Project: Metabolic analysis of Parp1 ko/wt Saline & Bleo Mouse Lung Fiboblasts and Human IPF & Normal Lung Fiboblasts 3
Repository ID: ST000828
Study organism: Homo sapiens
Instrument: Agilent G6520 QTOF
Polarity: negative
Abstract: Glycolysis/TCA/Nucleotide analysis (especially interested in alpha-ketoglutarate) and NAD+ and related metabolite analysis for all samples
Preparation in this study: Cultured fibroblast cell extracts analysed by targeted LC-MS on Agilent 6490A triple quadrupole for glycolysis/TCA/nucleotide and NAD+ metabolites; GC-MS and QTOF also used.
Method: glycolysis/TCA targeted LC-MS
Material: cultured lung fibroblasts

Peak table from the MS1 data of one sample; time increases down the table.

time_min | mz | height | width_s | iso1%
15.33 | 287.908 | 7.1e2 | 9 | -
15.33 | 693.973 | 4.8e2 | 30 | -
15.33 | 909.061 | 4.7e2 | 21 | -
15.35 | 281.248 | 6.4e2 | 43 | -
15.35 | 235.180 | 4.8e2 | 13 | -
15.36 | 299.003 | 5.6e2 | 13 | -
15.36 | 195.811 | 4.9e2 | 13 | -
15.38 | 171.100 | 7.9e2 | 14 | -
15.38 | 263.050 | 5.1e2 | 6 | -
15.39 | 92.926 | 5.9e2 | 25 | -
15.39 | 268.901 | 5.1e2 | 21 | -
15.41 | 136.937 | 5.9e2 | 6 | -
15.41 | 152.936 | 4.8e2 | 7 | -
15.43 | 364.888 | 8.7e2 | 22 | -
15.43 | 201.028 | 6.5e2 | 22 | -
15.44 | 287.911 | 8.8e2 | 11 | -
15.44 | 250.981 | 5.2e2 | 18 | -
15.46 | 121.031 | 1.0e3 | 81 | -
15.46 | 310.902 | 7.0e2 | 36 | -
15.46 | 223.019 | 4.8e2 | 12 | -
15.48 | 241.219 | 6.4e2 | 18 | -
15.48 | 285.095 | 6.1e2 | 9 | -
15.48 | 729.002 | 4.9e2 | 6 | -
15.48 | 781.025 | 4.9e2 | 24 | -
15.49 | 339.031 | 7.3e2 | 44 | -
15.49 | 173.955 | 7.3e2 | 12 | -
15.49 | 299.006 | 5.6e2 | 14 | -
15.49 | 489.282 | 5.5e2 | 46 | -
15.51 | 234.922 | 1.2e3 | 15 | -
15.51 | 274.051 | 7.9e2 | 40 | -
15.51 | 136.933 | 6.8e2 | 10 | -
15.53 | 171.136 | 1.1e3 | 19 | -
15.54 | 312.905 | 7.7e2 | 19 | -
15.56 | 195.808 | 4.8e2 | 8 | -
15.58 | 116.967 | 9.9e2 | 31 | -
15.58 | 285.100 | 8.2e2 | 24 | -
15.59 | 289.906 | 5.2e2 | 6 | -
15.61 | 174.954 | 9.4e2 | 69 | -
15.61 | 193.052 | 5.2e2 | 18 | -
15.63 | 470.255 | 5.8e2 | 49 | -
15.64 | 336.898 | 7.4e2 | 18 | -
15.69 | 171.102 | 1.1e3 | 56 | -
15.69 | 162.838 | 4.7e2 | 31 | -
15.71 | 1063.019 | 7.9e2 | 147 | -
15.71 | 176.045 | 7.4e2 | 13 | -
15.71 | 214.913 | 6.5e2 | 19 | -
15.73 | 289.909 | 4.9e2 | 7 | -
15.73 | 136.890 | 4.7e2 | 51 | -
15.74 | 284.267 | 9.6e2 | 57 | -
15.74 | 173.956 | 7.7e2 | 38 | -
15.74 | 241.216 | 6.3e2 | 12 | -
15.74 | 470.250 | 5.4e2 | 19 | -
15.74 | 248.039 | 5.2e2 | 7 | -
15.79 | 136.934 | 6.1e2 | 7 | -
15.79 | 195.810 | 6.1e2 | 29 | -
15.81 | 212.930 | 5.8e2 | 13 | -
15.83 | 258.922 | 1.1e3 | 6 | -
15.84 | 366.885 | 7.2e2 | 47 | -
15.84 | 989.017 | 5.0e2 | 8 | -
15.86 | 176.046 | 6.0e2 | 17 | -
15.88 | 487.280 | 7.5e2 | 9 | -
15.89 | 287.910 | 9.7e2 | 22 | -
15.91 | 983.995 | 1.1e3 | 7 | -
15.91 | 755.990 | 9.7e2 | 10 | -
15.91 | 856.980 | 8.2e2 | 94 | -
15.91 | 299.002 | 7.2e2 | 29 | -
15.91 | 197.807 | 7.1e2 | 77 | -
15.93 | 208.069 | 5.4e2 | 19 | -
15.93 | 909.053 | 5.1e2 | 39 | -
15.94 | 581.956 | 6.2e2 | 24 | -
15.96 | 728.992 | 6.0e2 | 73 | -
15.97 | 330.917 | 6.9e2 | 26 | -
16.01 | 136.933 | 6.3e2 | 5 | -
16.01 | 211.930 | 5.1e2 | 34 | -
16.02 | 116.969 | 8.3e2 | 20 | -
16.02 | 176.983 | 7.2e2 | 19 | -
16.02 | 268.901 | 6.0e2 | 39 | -
16.06 | 162.838 | 5.0e2 | 39 | -
16.07 | 214.919 | 5.3e2 | 7 | -
16.12 | 290.901 | 6.3e2 | 16 | -
16.12 | 174.988 | 5.8e2 | 10 | -
16.14 | 287.912 | 1.1e3 | 11 | -
16.14 | 214.914 | 6.4e2 | 11 | -
16.14 | 884.014 | 5.4e2 | 17 | -
16.14 | 541.056 | 5.1e2 | 13 | -
16.14 | 311.908 | 4.7e2 | 13 | -
16.16 | 433.292 | 5.4e2 | 34 | -
16.16 | 339.028 | 5.1e2 | 22 | -
16.16 | 1046.004 | 4.9e2 | 27 | -
16.16 | 884.004 | 4.8e2 | 26 | -
16.17 | 199.169 | 6.1e2 | 50 | -
16.19 | 116.966 | 5.2e2 | 9 | -
16.21 | 152.938 | 6.8e2 | 23 | -
16.21 | 489.284 | 6.2e2 | 16 | -
16.29 | 978.976 | 8.0e2 | 52 | -
16.29 | 161.842 | 7.3e2 | 44 | -
16.31 | 581.951 | 6.5e2 | 18 | -
16.31 | 289.911 | 5.9e2 | 11 | -
16.31 | 305.023 | 5.1e2 | 9 | -
16.31 | 92.928 | 4.8e2 | 34 | -
16.32 | 310.899 | 9.4e2 | 42 | -
16.34 | 248.044 | 4.9e2 | 15 | -
16.36 | 270.937 | 8.1e2 | 16 | -
16.36 | 116.970 | 8.0e2 | 12 | -
16.36 | 214.912 | 6.5e2 | 13 | -
16.39 | 227.200 | 7.7e2 | 58 | -
16.39 | 882.021 | 5.3e2 | 57 | -
16.39 | 136.891 | 4.7e2 | 27 | -
16.41 | 209.934 | 1.1e3 | 85 | -
16.41 | 366.884 | 7.0e2 | 42 | -
16.41 | 272.883 | 6.8e2 | 9 | -
16.42 | 336.897 | 1.1e3 | 43 | -
16.42 | 281.247 | 8.7e2 | 42 | -
16.47 | 330.918 | 9.5e2 | 24 | -
16.47 | 662.098 | 6.8e2 | 24 | -
16.49 | 261.058 | 1.2e3 | 19 | -
16.49 | 174.956 | 9.7e2 | 54 | -
16.49 | 157.087 | 4.8e2 | 8 | -
16.52 | 192.956 | 5.0e2 | 19 | -
16.54 | 314.905 | 5.9e2 | 26 | -
16.56 | 129.091 | 6.8e2 | 37 | -
16.56 | 155.942 | 4.8e2 | 7 | -
16.57 | 116.966 | 9.4e2 | 13 | -
16.57 | 223.020 | 6.2e2 | 11 | -
16.59 | 119.136 | 1.2e3 | 16 | -
16.59 | 193.097 | 8.2e2 | 6 | -
16.60 | 195.810 | 6.1e2 | 24 | -
16.60 | 299.004 | 6.1e2 | 42 | -
16.62 | 176.045 | 5.8e2 | 11 | -
16.62 | 983.659 | 5.7e2 | 11 | -
16.62 | 257.925 | 4.9e2 | 21 | -
16.62 | 211.933 | 4.9e2 | 5 | -
16.64 | 227.198 | 6.1e2 | 5 | -
16.64 | 909.051 | 5.2e2 | 27 | -
16.65 | 981.684 | 8.5e2 | 14 | -
16.67 | 325.019 | 6.5e2 | 29 | -
16.67 | 337.896 | 4.8e2 | 14 | -
16.69 | 116.969 | 9.5e2 | 15 | -
16.69 | 155.948 | 4.7e2 | 7 | -
16.70 | 287.910 | 1.0e3 | 50 | -
16.70 | 173.957 | 9.9e2 | 55 | -
16.70 | 208.070 | 5.1e2 | 34 | -
16.72 | 310.901 | 1.1e3 | 33 | -
16.72 | 487.287 | 1.0e3 | 97 | -
16.72 | 176.987 | 5.4e2 | 10 | -
16.72 | 856.984 | 5.3e2 | 6 | -
16.72 | 159.845 | 4.9e2 | 25 | -
16.74 | 136.893 | 5.7e2 | 20 | -
16.74 | 433.295 | 4.9e2 | 29 | -
16.75 | 268.900 | 5.8e2 | 20 | -
16.75 | 257.815 | 5.7e2 | 11 | -
16.75 | 195.034 | 4.7e2 | 8 | -
16.77 | 211.930 | 5.4e2 | 16 | -
16.77 | 197.807 | 4.7e2 | 15 | -
16.79 | 540.057 | 1.0e3 | 10 | -
16.79 | 193.097 | 5.7e2 | 9 | -
16.80 | 336.898 | 1.2e3 | 30 | -
16.80 | 272.883 | 8.9e2 | 28 | -
16.80 | 311.905 | 5.7e2 | 15 | -
16.80 | 281.249 | 5.6e2 | 17 | -
16.82 | 121.031 | 9.5e2 | 40 | -
16.84 | 1005.970 | 1.1e3 | 184 | -
16.84 | 227.198 | 7.9e2 | 8 | -
16.84 | 196.902 | 6.0e2 | 33 | -
16.84 | 339.023 | 5.2e2 | 12 | -
16.85 | 152.935 | 6.8e2 | 29 | -
16.85 | 399.097 | 5.9e2 | 10 | -
16.85 | 150.937 | 5.1e2 | 11 | -
16.85 | 693.969 | 5.1e2 | 83 | -
16.85 | 728.993 | 5.0e2 | 26 | -
16.85 | 253.214 | 4.8e2 | 10 | -
16.87 | 284.267 | 1.1e3 | 79 | -
16.87 | 540.048 | 9.6e2 | 13 | -
16.87 | 176.043 | 8.7e2 | 45 | -
16.87 | 329.025 | 8.1e2 | 7 | -
16.87 | 289.902 | 5.2e2 | 8 | -
16.90 | 233.925 | 1.0e3 | 6 | -
16.94 | 299.007 | 5.9e2 | 7 | -
16.95 | 487.284 | 7.6e2 | 29 | 40
16.95 | 130.087 | 7.2e2 | 19 | -
16.97 | 227.203 | 7.4e2 | 19 | -
16.99 | 187.097 | 8.7e2 | 20 | -
16.99 | 994.020 | 4.9e2 | 45 | -
17.00 | 235.181 | 6.4e2 | 36 | -
17.00 | 259.018 | 5.4e2 | 10 | -
17.00 | 136.890 | 4.7e2 | 5 | -
17.02 | 111.007 | 7.2e2 | 10 | -
17.05 | 237.987 | 7.5e2 | 32 | -
17.05 | 882.011 | 5.7e2 | 9 | -
17.05 | 316.961 | 4.7e2 | 10 | -
17.07 | 177.038 | 5.4e2 | 7 | -
17.09 | 540.052 | 8.0e2 | 21 | -
17.10 | 489.282 | 6.7e2 | 22 | -
17.10 | 238.981 | 5.1e2 | 10 | -
17.12 | 227.200 | 9.0e2 | 68 | -
17.12 | 99.008 | 8.9e2 | 19 | -
17.12 | 198.955 | 7.2e2 | 23 | -
17.12 | 208.067 | 5.3e2 | 12 | -
17.14 | 573.080 | 1.2e3 | 16 | -
17.14 | 117.117 | 8.9e2 | 15 | -
